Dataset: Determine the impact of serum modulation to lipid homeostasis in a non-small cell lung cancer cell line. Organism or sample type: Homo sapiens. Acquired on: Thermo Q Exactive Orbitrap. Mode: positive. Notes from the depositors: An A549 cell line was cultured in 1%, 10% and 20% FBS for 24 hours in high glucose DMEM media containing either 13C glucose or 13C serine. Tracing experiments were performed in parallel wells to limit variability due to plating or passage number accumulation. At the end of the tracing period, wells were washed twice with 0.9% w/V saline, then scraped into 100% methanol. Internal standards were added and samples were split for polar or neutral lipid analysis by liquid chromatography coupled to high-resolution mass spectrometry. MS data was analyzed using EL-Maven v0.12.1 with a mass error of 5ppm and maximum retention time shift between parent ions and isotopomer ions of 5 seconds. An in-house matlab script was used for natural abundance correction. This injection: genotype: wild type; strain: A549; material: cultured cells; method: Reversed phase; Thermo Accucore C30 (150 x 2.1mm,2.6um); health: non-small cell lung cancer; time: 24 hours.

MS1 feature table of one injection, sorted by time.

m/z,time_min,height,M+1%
908.234,23.42,1.3e5,-
961.843,23.43,7.8e5,69
967.863,23.43,6.3e5,55
877.826,23.43,1.3e5,-
910.785,23.43,1.1e5,-
959.837,23.44,5.0e5,76
927.741,23.44,4.7e5,67
864.782,23.44,1.7e5,75
973.884,23.44,1.7e5,70
979.904,23.44,1.7e5,51
969.729,23.44,1.2e5,78
700.626,23.45,1.1e6,39
955.894,23.45,3.3e5,37
847.796,23.45,2.2e5,-
556.172,23.45,2.2e5,-
572.326,23.45,1.8e5,-
883.806,23.45,1.6e5,-
886.815,23.45,1.5e5,-
946.723,23.45,1.4e5,-
698.358,23.45,1.3e5,-
843.783,23.45,1.2e5,-
367.268,23.45,1.2e5,-
936.769,23.45,1.2e5,78
951.880,23.46,7.8e5,53
943.855,23.46,7.4e5,60
930.750,23.46,4.5e5,58
974.816,23.46,4.1e5,66
940.784,23.46,2.9e5,70
944.796,23.46,2.5e5,52
849.803,23.46,2.2e5,51
683.599,23.46,1.9e5,-
938.777,23.46,1.7e5,91
943.713,23.46,1.6e5,80
705.580,23.46,1.5e5,-
965.825,23.46,1.2e5,-
873.811,23.46,1.1e5,-
890.830,23.46,1.1e5,-
947.868,23.47,7.9e5,62
834.753,23.47,4.0e5,67
863.779,23.47,3.1e5,-
954.789,23.47,2.2e5,65
845.790,23.47,1.9e5,64
891.833,23.47,1.3e5,-
808.738,23.48,3.5e5,-
837.763,23.48,3.0e5,53
967.832,23.48,1.7e5,-
969.839,23.48,1.5e5,-
972.248,23.48,1.3e5,-
875.818,23.48,1.3e5,-
811.748,23.48,1.3e5,-
874.777,23.48,1.3e5,-
694.688,23.48,1.3e5,-
1100.273,23.48,1.1e5,-
957.799,23.49,2.6e5,41
860.769,23.49,2.5e5,57
904.798,23.49,2.0e5,-
848.800,23.49,1.3e5,-
1350.370,23.49,1.2e5,-
540.503,23.50,1.1e6,33
911.820,23.50,1.1e6,58
899.780,23.50,1.0e6,49
812.763,23.50,9.6e5,-
896.769,23.50,9.0e5,64
921.853,23.50,8.9e5,62
915.833,23.50,7.8e5,54
919.846,23.50,7.5e5,74
925.865,23.50,6.2e5,49
907.806,23.50,6.2e5,82
841.800,23.50,4.7e5,55
905.800,23.50,3.8e5,-
906.802,23.50,3.5e5,-
556.534,23.50,3.4e5,38
977.826,23.50,2.4e5,-
929.880,23.50,1.6e5,-
552.273,23.50,1.4e5,-
821.780,23.50,1.1e5,-
909.813,23.51,9.2e5,58
834.698,23.51,6.2e5,55
875.779,23.51,3.8e5,65
885.812,23.51,1.9e5,-
587.587,23.51,1.7e5,-
895.847,23.51,1.3e5,-
481.157,23.51,1.2e5,-
893.840,23.51,1.2e5,-
287.200,23.51,1.1e5,-
817.718,23.51,1.1e5,-
782.722,23.52,7.5e5,53
617.633,23.52,2.2e5,-
980.836,23.52,1.2e5,-
1036.261,23.52,1.2e5,-
901.723,23.52,1.2e5,-
622.306,23.53,7.2e5,-
887.819,23.53,2.1e5,66
916.775,23.53,1.3e5,-
1128.813,23.54,2.5e5,204
1026.846,23.54,1.4e5,81
955.771,23.69,1.3e5,63
936.840,23.72,3.1e5,-
929.756,23.72,2.3e5,-
944.867,23.72,1.6e5,-
939.850,23.74,5.2e5,68
899.787,23.74,4.4e5,-
909.820,23.74,2.3e5,-
932.765,23.74,1.3e5,-
913.835,23.75,3.3e5,54
902.797,23.75,2.4e5,-
917.928,23.75,2.3e5,-
892.783,23.75,1.9e5,87
919.935,23.75,1.6e5,-
891.780,23.75,1.5e5,-
962.816,23.75,1.4e5,-
897.799,23.75,1.4e5,-
882.750,23.76,4.6e5,56
956.805,23.76,2.3e5,84
890.776,23.76,1.4e5,-
922.863,23.76,1.2e5,-
241.101,23.76,1.1e5,-
905.888,23.77,9.3e5,46
883.815,23.77,8.2e5,78
898.784,23.77,6.4e5,-
879.741,23.77,2.7e5,70
606.543,23.77,1.4e5,-
965.827,23.77,1.3e5,-
959.815,23.77,1.1e5,-
897.862,23.78,9.9e5,57
909.901,23.78,4.5e5,47
913.915,23.78,2.8e5,56
578.511,23.78,2.2e5,-
862.755,23.78,2.0e5,-
886.759,23.78,1.3e5,-
884.889,23.79,6.5e5,-
890.909,23.79,4.3e5,-
866.768,23.79,4.1e5,59
856.735,23.79,4.0e5,56
864.762,23.79,3.0e5,-
854.728,23.79,2.6e5,-
868.775,23.80,4.8e5,-
894.790,23.80,2.3e5,81
894.923,23.80,1.7e5,-
885.892,23.81,1.0e6,50
891.912,23.81,6.4e5,43
870.782,23.81,4.0e5,51
895.925,23.81,2.3e5,-
936.800,23.81,1.9e5,78
863.759,23.81,1.8e5,-
841.757,23.81,1.6e5,-
889.906,23.82,9.0e5,-
853.725,23.82,3.3e5,-
939.811,23.82,2.3e5,52
838.747,23.82,1.5e5,-
564.537,23.82,1.5e5,-
1052.862,23.82,1.3e5,-
579.514,23.82,1.3e5,-
538.145,23.82,1.2e5,-
831.784,23.83,1.1e6,-
832.787,23.83,1.1e6,-
979.841,23.83,7.9e5,62
830.780,23.83,6.9e5,-
829.777,23.83,6.3e5,-
888.902,23.83,5.0e5,-
993.887,23.83,2.2e5,55
560.525,23.83,1.2e5,-
836.237,23.83,1.1e5,-
859.877,23.84,1.1e6,58
863.890,23.84,8.1e5,47
867.904,23.84,3.7e5,-
840.753,23.84,2.5e5,-
830.720,23.84,1.8e5,-
989.874,23.84,1.8e5,61
846.773,23.84,1.7e5,66
997.903,23.84,1.3e5,-
983.854,23.85,2.9e5,57
842.760,23.85,2.3e5,64
552.497,23.85,1.6e5,-
512.416,23.85,1.2e5,-
963.859,23.86,6.2e5,-
969.879,23.86,4.8e5,50
798.745,23.86,3.4e5,-
1202.332,23.86,2.5e5,128
814.799,23.86,2.4e5,-
827.710,23.86,2.3e5,-
1206.331,23.86,2.0e5,-
979.912,23.86,1.8e5,-
880.773,23.86,1.8e5,-
931.904,23.86,1.4e5,-
527.504,23.86,1.3e5,-
873.793,23.86,1.2e5,-
592.569,23.86,1.2e5,-
961.852,23.87,4.0e5,-
811.788,23.87,3.9e5,60
975.899,23.87,1.8e5,68
981.919,23.87,1.5e5,-
922.874,23.87,1.3e5,-
854.758,23.87,1.2e5,-
965.866,23.88,7.1e5,65
819.816,23.88,5.9e5,61
833.862,23.88,5.4e5,37
962.856,23.88,3.9e5,-
959.846,23.88,2.9e5,70
837.875,23.88,2.8e5,37
914.848,23.88,2.1e5,-
908.828,23.88,1.4e5,-
933.911,23.88,1.3e5,-
900.800,23.88,1.1e6,61
903.811,23.88,1.1e6,61
821.822,23.88,6.7e5,50
825.835,23.88,5.9e5,48
817.808,23.88,5.1e5,62
829.849,23.88,4.6e5,56
917.857,23.88,4.1e5,55
964.863,23.88,4.0e5,-
815.802,23.88,3.8e5,62
915.851,23.88,3.6e5,-
971.886,23.88,3.0e5,48
810.785,23.88,2.8e5,-
799.748,23.88,2.5e5,50
807.775,23.88,2.5e5,-
801.693,23.88,2.5e5,59
808.778,23.88,2.3e5,-
912.841,23.88,2.0e5,-
805.768,23.88,1.9e5,68
929.896,23.88,1.7e5,-
955.772,23.88,1.7e5,64
921.942,23.88,1.1e5,-
813.795,23.89,3.7e5,-
809.782,23.89,3.3e5,-
936.840,23.89,2.2e5,-
1002.846,23.89,2.0e5,-
977.905,23.89,1.5e5,-
928.893,23.90,1.2e5,-
937.844,23.91,4.3e5,66
943.864,23.91,3.0e5,-
916.853,23.91,2.8e5,-
949.884,23.91,2.2e5,69
934.834,23.91,1.5e5,-
939.851,23.92,4.8e5,-
913.844,23.92,3.0e5,-
945.870,23.92,2.4e5,54
953.897,23.92,2.3e5,53
908.765,23.92,1.2e5,-
1003.850,23.93,1.3e5,-
611.598,23.96,1.1e5,-
1239.843,24.04,2.4e5,182
914.761,24.07,3.2e5,56
921.869,24.07,2.0e5,63
979.841,24.09,4.5e5,-
981.848,24.09,3.8e5,-
995.897,24.09,1.3e5,-
888.801,24.12,3.9e5,67
980.845,24.12,3.1e5,-
993.888,24.12,1.3e5,71
899.838,24.12,1.2e5,-
891.811,24.13,7.1e5,53
903.850,24.13,1.7e5,67
907.865,24.13,1.3e5,-
865.795,24.14,8.5e5,55
869.808,24.14,1.7e5,70
882.852,24.14,1.3e5,-
527.504,24.14,1.2e5,-
883.855,24.15,1.9e5,61
887.868,24.15,1.7e5,56
901.843,24.15,1.4e5,78
862.785,24.16,7.7e5,59
568.533,24.16,7.3e5,37
862.730,24.16,6.1e5,56
875.828,24.16,5.0e5,65
872.818,24.16,1.9e5,-
882.790,24.16,1.7e5,61
870.750,24.16,1.2e5,-
840.795,24.17,1.0e6,-
965.867,24.17,6.6e5,72
963.859,24.17,5.1e5,84
879.842,24.17,4.0e5,62
873.822,24.17,3.4e5,82
891.882,24.17,1.6e5,48
630.331,24.17,1.4e5,-
969.880,24.18,5.1e5,54
961.853,24.18,3.8e5,69
556.534,24.18,2.9e5,-
918.840,24.18,2.9e5,-
847.805,24.18,2.4e5,-
1276.351,24.18,2.2e5,131
940.776,24.18,2.1e5,65
871.815,24.18,2.0e5,-
955.771,24.18,1.9e5,54
973.894,24.18,1.7e5,50
977.907,24.18,1.5e5,75
556.441,24.18,1.4e5,-
981.920,24.18,1.3e5,-
620.565,24.18,1.1e5,-
856.774,24.18,1.1e5,-
926.815,24.19,1.0e6,77
929.825,24.19,8.7e5,57
836.770,24.19,4.2e5,60
851.819,24.19,3.3e5,52
849.812,24.19,2.7e5,67
958.848,24.19,2.4e5,91
861.853,24.19,1.7e5,59
855.833,24.19,1.7e5,52
538.145,24.19,1.2e5,-
839.780,24.20,3.0e5,-
859.846,24.20,1.5e5,69
865.866,24.20,1.5e5,-
958.781,24.20,1.4e5,57
927.890,24.20,1.7e5,59
848.808,24.20,1.6e5,-
1280.852,24.20,1.3e5,-
953.898,24.21,3.0e5,52
931.904,24.21,1.5e5,-
941.861,24.22,5.1e5,59
935.841,24.22,3.1e5,73
945.876,24.22,2.9e5,57
937.846,24.23,4.8e5,58
928.819,24.23,3.6e5,-
949.886,24.23,2.8e5,62
955.906,24.24,1.8e5,-
918.863,24.24,1.6e5,-
917.827,24.24,1.4e5,-
957.915,24.24,1.2e5,-
810.754,24.25,1.1e6,49
594.550,24.25,4.5e5,37
896.854,24.25,1.6e5,-
888.745,24.26,4.5e5,54
906.791,24.26,1.7e5,64
866.812,24.28,5.9e5,-
310.143,24.31,1.3e5,-
269.153,24.31,1.2e5,-
716.618,24.32,1.4e5,51
1313.862,24.34,2.6e5,-
1314.361,24.37,3.8e5,124
551.483,24.39,1.2e5,-
1010.882,24.41,1.3e5,-
1006.869,24.42,1.4e5,-
371.162,24.42,1.1e5,-
921.817,24.43,1.4e5,-
940.832,24.43,1.1e5,-
993.897,24.44,2.4e5,66
923.824,24.44,2.2e5,-
926.755,24.44,2.0e5,-
909.776,24.44,1.8e5,-
991.890,24.44,1.6e5,-
1008.875,24.44,1.4e5,-
928.762,24.44,1.2e5,-
986.873,24.45,1.3e5,88
911.846,24.46,9.3e5,81
910.781,24.46,7.7e5,57
920.813,24.46,2.5e5,-
997.911,24.46,2.1e5,52
959.854,24.46,1.8e5,-
417.729,24.46,1.7e5,-
934.862,24.46,1.7e5,-
918.807,24.46,1.5e5,69
989.883,24.46,1.2e5,87
930.847,24.46,1.1e5,-
925.892,24.47,9.7e5,70
926.814,24.47,7.7e5,-
937.932,24.47,6.1e5,47
907.772,24.47,5.2e5,57
924.826,24.47,3.2e5,59
922.820,24.47,2.6e5,-
943.953,24.47,2.6e5,59
923.745,24.47,1.2e5,-
936.868,24.47,1.2e5,-
927.758,24.47,1.2e5,-
298.081,24.47,1.1e5,-
933.919,24.48,1.1e6,57
929.906,24.48,1.1e6,70
933.856,24.48,1.7e5,-
942.949,24.48,1.6e5,-
900.798,24.49,2.5e5,67
603.534,24.49,2.4e5,50
762.411,24.49,2.4e5,-
249.133,24.49,1.5e5,-
1100.273,24.49,1.2e5,-
981.928,24.49,1.1e5,-
1004.862,24.50,3.4e5,-
940.941,24.50,2.1e5,-
947.966,24.50,1.9e5,53
672.488,24.50,1.8e5,-
367.268,24.50,1.6e5,-
934.819,24.50,1.3e5,-
977.914,24.50,1.2e5,-
884.766,24.50,8.2e5,67
881.757,24.50,7.2e5,62
927.818,24.50,4.6e5,-
606.544,24.50,4.6e5,44
892.794,24.50,4.6e5,84
900.821,24.50,3.9e5,59
890.787,24.50,2.7e5,-
617.466,24.50,2.3e5,-
1009.878,24.50,2.2e5,-
914.790,24.50,2.0e5,-
630.331,24.50,1.9e5,-
909.258,24.50,1.7e5,-
916.796,24.50,1.5e5,-
322.174,24.50,1.4e5,-
640.659,24.50,1.4e5,-
512.416,24.50,1.1e5,-
921.950,24.51,8.8e5,40
894.800,24.51,6.6e5,70
